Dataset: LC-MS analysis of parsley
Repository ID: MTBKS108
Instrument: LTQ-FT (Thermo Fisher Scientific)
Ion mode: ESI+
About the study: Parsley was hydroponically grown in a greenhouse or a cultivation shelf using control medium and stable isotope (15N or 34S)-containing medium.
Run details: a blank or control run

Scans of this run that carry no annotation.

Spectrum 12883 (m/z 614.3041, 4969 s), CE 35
mz_array = [220.9983,238.2051,281.1359,306.2784,307.1841,325.4057,351.3802,365.3678,375.1067,443.3460,466.3953,509.4002,528.6143,533.4222,551.7108,553.5921,555.5038,567.6003,569.6108,573.5582,581.5424,582.6241,584.0341,586.1268,595.3569,596.3605,597.4928,605.2043]
intensity_array = [13,12,14,24,14,19,11,17,12,19,16,24,14,19,15,19,13,18,17,12,16,18,36,12,79,100,43,14]

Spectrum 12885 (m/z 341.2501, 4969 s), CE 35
mz_array = [106.9512,108.9733,120.9855,123.1065,135.0587,136.0982,147.0551,149.0722,157.0587,161.0279,163.1005,173.1131,175.1447,177.1937,189.1263,203.1300,217.1825,231.2123,245.1691,247.2791,293.2607,299.2043,305.2943,306.3086,313.3406,314.3828,323.2982,324.2805]
intensity_array = [1,4,5,2,6,1,4,4,2,5,2,2,2,1,2,2,4,3,2,5,1,1,3,2,1,10,100,64]

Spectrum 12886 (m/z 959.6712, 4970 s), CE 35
mz_array = [280.8777,513.1577,552.6215,561.6056,611.1857,623.6912,633.5325,639.3685,677.1667,692.4435,693.2936,748.0953,749.6723,759.0207,772.5185,806.4687,847.1678,897.4865,914.6578,921.6202,922.9875,923.9109,929.2764,931.5014,937.2238,941.3787,945.1966,953.4894]
intensity_array = [44,29,23,29,13,14,15,23,19,16,33,11,37,16,18,19,26,24,100,24,35,37,15,34,36,71,33,38]

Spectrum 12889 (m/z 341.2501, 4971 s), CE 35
mz_array = [106.9378,109.0529,120.9961,123.1426,132.9393,135.1421,136.1051,142.9994,147.0475,149.0303,159.0726,161.0746,163.0620,169.0971,175.0934,183.1715,188.9562,203.1516,217.1136,231.0830,245.1602,247.2091,257.2429,259.3180,299.2133,306.2702,323.2733,324.2894]
intensity_array = [2,3,4,2,1,5,1,1,4,3,1,3,2,1,3,1,2,3,3,4,2,6,1,1,1,1,100,70]

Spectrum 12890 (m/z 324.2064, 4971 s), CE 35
mz_array = [212.1406,268.1688,306.3301]
intensity_array = [4,100,2]

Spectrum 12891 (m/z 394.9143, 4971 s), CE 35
mz_array = [213.0678,255.0530,271.2668,274.9893,279.1631,283.2102,289.3419,297.2495,301.3358,302.2904,304.9592,307.3325,318.9688,319.7024,323.3071,334.2159,335.1272,337.3299,341.2951,348.3151,349.1844,351.2176,353.0205,354.0027,359.4031,376.4046,377.3548,385.7934]
intensity_array = [6,3,7,4,9,5,3,4,3,4,3,3,3,3,4,3,4,9,6,26,11,8,11,3,6,32,100,14]

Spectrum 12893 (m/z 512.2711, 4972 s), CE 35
mz_array = [223.1068,283.1798,297.1768,303.1214,317.6689,324.3182,325.1262,342.0142,344.2447,359.8868,365.4400,384.2714,392.9512,397.3761,442.7542,451.4720,452.1350,452.9691,457.3026,461.3558,462.4158,465.7014,466.7003,471.2239,475.8954,493.6030,494.4598,495.4431]
intensity_array = [10,20,12,23,12,10,26,10,21,15,11,20,13,13,17,17,20,25,33,17,25,12,16,28,16,72,100,34]

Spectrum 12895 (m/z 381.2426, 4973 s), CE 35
mz_array = [293.1689,323.2227,339.4146,345.2849,362.3200,363.2908,371.1985]
intensity_array = [1,1,2,2,5,100,3]

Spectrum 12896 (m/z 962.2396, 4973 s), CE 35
mz_array = [446.4260,487.7488,591.2972,593.8405,597.2365,636.6674,639.7311,661.2148,665.3096,679.5069,722.4075,730.4072,757.8463,774.7282,782.6324,796.5035,813.8040,834.2573,876.0035,879.1097,904.3699,915.5215,923.4898,929.8742,930.6175,943.6760,944.5699,945.2213]
intensity_array = [8,25,20,9,11,11,12,11,9,13,10,15,20,18,11,11,30,10,8,10,20,24,21,39,13,100,18,13]

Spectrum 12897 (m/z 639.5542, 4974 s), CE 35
mz_array = [187.0018,205.0807,233.0216,313.0160,370.6597,371.3608,385.6736,387.3953,407.2992,427.9069,455.4454,480.3961,484.9193,497.8676,537.0104,554.0462,579.4152,593.4443,594.5161,595.2701,598.4061,603.5149,611.6824,620.5403,621.3902,622.5961,629.2818,630.3972]
intensity_array = [6,9,5,22,4,6,4,13,6,5,6,5,5,6,6,7,13,14,6,6,4,7,6,8,100,25,5,5]

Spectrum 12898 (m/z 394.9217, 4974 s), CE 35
mz_array = [187.1837,208.8906,213.9993,223.1446,269.0594,279.3288,281.0200,282.1755,295.3387,297.3466,299.3141,301.1329,307.2048,319.9931,335.2054,336.1855,337.3814,339.2410,348.3076,349.3774,351.2174,353.0435,354.0298,366.2000,375.7639,377.3116,379.2726,382.1761]
intensity_array = [4,4,4,4,7,4,4,4,4,5,4,7,7,9,10,3,4,3,29,15,4,15,7,4,5,100,4,4]

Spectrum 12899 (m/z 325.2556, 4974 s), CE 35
mz_array = [95.0895,107.0688,109.1258,117.0179,121.0709,123.0644,130.9700,135.1626,143.1078,149.0599,155.1191,157.1096,169.0754,171.1380,181.0544,185.1808,195.0258,212.1440,213.1249,241.2943,247.2652,268.2107,269.1555,279.2692,283.1657,289.2991,297.2962,307.3133]
intensity_array = [2,2,4,2,2,2,5,2,3,2,2,4,3,6,3,4,2,3,3,2,15,32,100,4,3,3,3,45]

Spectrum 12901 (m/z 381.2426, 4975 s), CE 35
mz_array = [323.1852,363.2829,371.3652,372.3969]
intensity_array = [1,100,1,2]

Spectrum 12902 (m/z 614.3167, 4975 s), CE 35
mz_array = [219.0948,237.1192,247.2666,279.2180,303.3123,309.3284,323.1929,345.9497,405.2775,411.1879,416.3032,419.4818,421.4963,441.8517,548.5988,551.1934,553.4704,554.5223,555.5606,567.6183,568.3039,569.3863,581.5696,592.3091,593.9598,595.3976,596.2404,597.1370]
intensity_array = [15,25,21,13,13,17,32,20,21,13,13,13,19,17,13,23,21,19,17,58,23,29,33,22,15,100,85,50]

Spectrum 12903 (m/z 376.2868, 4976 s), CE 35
mz_array = [141.0838,151.0575,153.9289,167.9357,221.0778,222.9709,230.2682,241.0735,245.9982,262.3235,267.2784,274.3074,282.9715,288.2744,316.1639,330.2724,332.0544,335.2692,338.2610,340.2781,341.2375,345.6796,348.9456,358.4375,359.3783,363.4450,367.0339,371.4305]
intensity_array = [9,5,7,7,5,18,4,9,13,12,5,15,5,5,13,20,20,20,6,20,85,15,32,100,94,10,24,23]

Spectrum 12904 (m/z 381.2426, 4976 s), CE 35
mz_array = [323.3922,340.7784,346.3941,363.2739,364.2710,365.3709]
intensity_array = [2,2,1,100,38,2]

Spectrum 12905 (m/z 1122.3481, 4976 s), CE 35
mz_array = [404.0435,460.8614,503.8733,532.7991,607.8378,686.0735,752.3301,766.4728,778.2360,779.1061,781.3480,790.2017,796.3901,812.6989,869.8857,878.2415,879.2524,890.2101,937.4596,990.1672,991.2368,1014.2151,1080.6879,1086.6294,1094.8772,1096.2605,1104.0432,1104.9767]
intensity_array = [4,3,5,5,4,5,4,8,20,7,7,5,5,4,11,37,12,47,4,100,47,3,4,7,6,6,9,7]

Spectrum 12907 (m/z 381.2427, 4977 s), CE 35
mz_array = [335.2337,339.9091,345.3140,353.1944,363.2712,372.3523]
intensity_array = [1,1,1,1,100,1]

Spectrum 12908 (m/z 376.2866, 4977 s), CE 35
mz_array = [110.9816,124.0807,130.9431,134.1313,137.0663,154.9650,162.1580,220.9870,223.0665,262.3109,271.1840,272.2903,300.2416,318.3932,320.9532,327.1138,330.2199,333.1783,334.3849,335.1696,339.8759,341.0375,348.1537,354.1346,358.3413,359.2557,360.1392,361.3444]
intensity_array = [5,5,6,6,4,4,5,23,7,5,3,12,9,12,6,19,4,10,19,7,19,44,6,14,100,21,6,5]

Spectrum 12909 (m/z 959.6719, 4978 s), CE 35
mz_array = [493.4896,510.3840,524.0692,583.4766,627.4888,675.4219,689.5224,706.2411,721.0389,748.8747,759.6880,762.6639,787.0694,802.8691,815.7803,831.7272,878.7485,896.5313,899.1039,909.3804,911.2675,913.2537,915.2469,917.7148,941.3251,942.0586,945.5347,950.0140]
intensity_array = [12,11,12,14,7,12,10,6,9,16,16,8,8,26,10,12,15,13,9,11,7,7,7,7,100,13,19,29]

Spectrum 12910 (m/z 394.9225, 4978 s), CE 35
mz_array = [161.1199,209.0219,213.1362,230.9476,247.2555,264.8988,295.2708,301.3061,302.2872,307.2961,319.0318,323.2643,334.9814,336.2919,337.3552,338.2885,341.3093,348.2898,349.2440,351.1483,353.1991,354.3058,359.3920,367.3434,375.3368,376.2892,377.3557,385.9833]
intensity_array = [4,3,5,5,4,4,7,6,6,5,7,4,9,3,9,6,10,16,14,4,5,5,9,5,5,31,100,10]

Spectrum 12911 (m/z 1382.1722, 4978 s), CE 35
mz_array = [723.7069,814.9503,934.5470,938.8329,957.0032,1079.6113,1180.1497,1251.7021,1323.9326,1355.4392]
intensity_array = [29,46,40,17,32,14,81,16,87,100]

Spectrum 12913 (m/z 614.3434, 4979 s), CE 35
mz_array = [323.2076,324.3573,344.2237,395.4425,424.9505,447.9625,481.6780,484.4587,509.3235,512.8715,520.0184,525.5372,553.4656,559.4880,560.6693,568.3214,568.9382,572.7805,573.6345,577.8282,578.5956,579.8976,586.3682,590.8021,595.4323,596.2001,597.0772,597.7164]
intensity_array = [19,19,26,14,22,11,12,33,12,13,12,18,39,23,13,41,18,13,28,12,17,20,15,11,49,100,64,42]

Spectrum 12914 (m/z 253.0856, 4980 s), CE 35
mz_array = [102.9552,105.1264,109.0473,122.9974,129.0429,137.0584,151.0063,154.1739,163.1202,168.2195,169.0965,175.0087,176.9631,179.0296,180.9461,185.1082,193.0744,195.1755,197.1501,207.1770,211.0344,212.0033,214.2057,217.2556,225.2829,235.1368,238.1417,244.1295]
intensity_array = [4,3,4,9,11,5,100,4,3,3,5,4,4,3,4,3,3,7,16,10,16,6,3,4,15,43,20,3]

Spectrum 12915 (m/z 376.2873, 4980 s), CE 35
mz_array = [119.0711,133.1043,167.0341,229.2113,232.1678,253.1743,254.7174,274.9500,280.2669,311.2642,312.7038,313.3498,320.2256,328.3023,330.1533,331.0524,334.2591,335.2775,340.1434,341.2906,344.8578,347.3385,348.3793,353.2099,358.4277,359.2105,365.7682,367.2594]
intensity_array = [5,10,12,6,5,8,8,15,12,8,9,47,11,12,7,25,5,26,18,15,21,7,8,13,100,60,6,39]

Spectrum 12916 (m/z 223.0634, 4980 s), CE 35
mz_array = [152.0855,205.1657,207.0330,208.9514]
intensity_array = [3,1,100,13]

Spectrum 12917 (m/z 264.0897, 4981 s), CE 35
mz_array = [77.0026,81.0095,93.1252,99.0839,106.9917,121.1440,123.1435,128.0942,146.1744,147.8601,172.0408,194.0641,200.1888,203.0670,206.1475,218.0359,221.0985,221.8270,222.9960,240.9611,242.1965,242.8178,246.3083,247.1567,248.0785,249.2587,252.3186,254.8618]
intensity_array = [13,12,23,7,12,16,15,10,11,7,18,11,15,27,21,35,7,15,29,8,28,15,100,16,23,24,21,19]

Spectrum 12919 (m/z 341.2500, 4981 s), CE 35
mz_array = [109.1066,121.0326,133.0480,135.0432,146.9836,149.1043,151.0689,161.0444,173.0470,175.0871,189.1640,203.0679,217.0620,231.1167,245.1909,247.2093,299.2752,305.3466,323.2499]
intensity_array = [2,4,1,4,2,2,1,2,1,1,1,1,2,3,2,6,2,2,100]

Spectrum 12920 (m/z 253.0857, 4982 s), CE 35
mz_array = [79.0569,118.9280,121.0844,129.0300,133.0643,136.9451,151.0275,152.0054,155.1270,167.1491,169.1254,177.0887,179.0410,183.2074,185.1757,193.2252,195.1265,197.0941,207.1910,210.1442,212.2096,217.2658,223.9103,225.2107,230.0034,234.2458,235.1749,238.0425]
intensity_array = [4,3,3,14,4,3,100,8,6,5,5,6,7,5,4,5,7,18,5,4,10,6,7,23,4,5,55,11]

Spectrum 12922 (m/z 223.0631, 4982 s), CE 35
mz_array = [152.0359,205.1333,207.0499,208.9555]
intensity_array = [3,1,100,12]
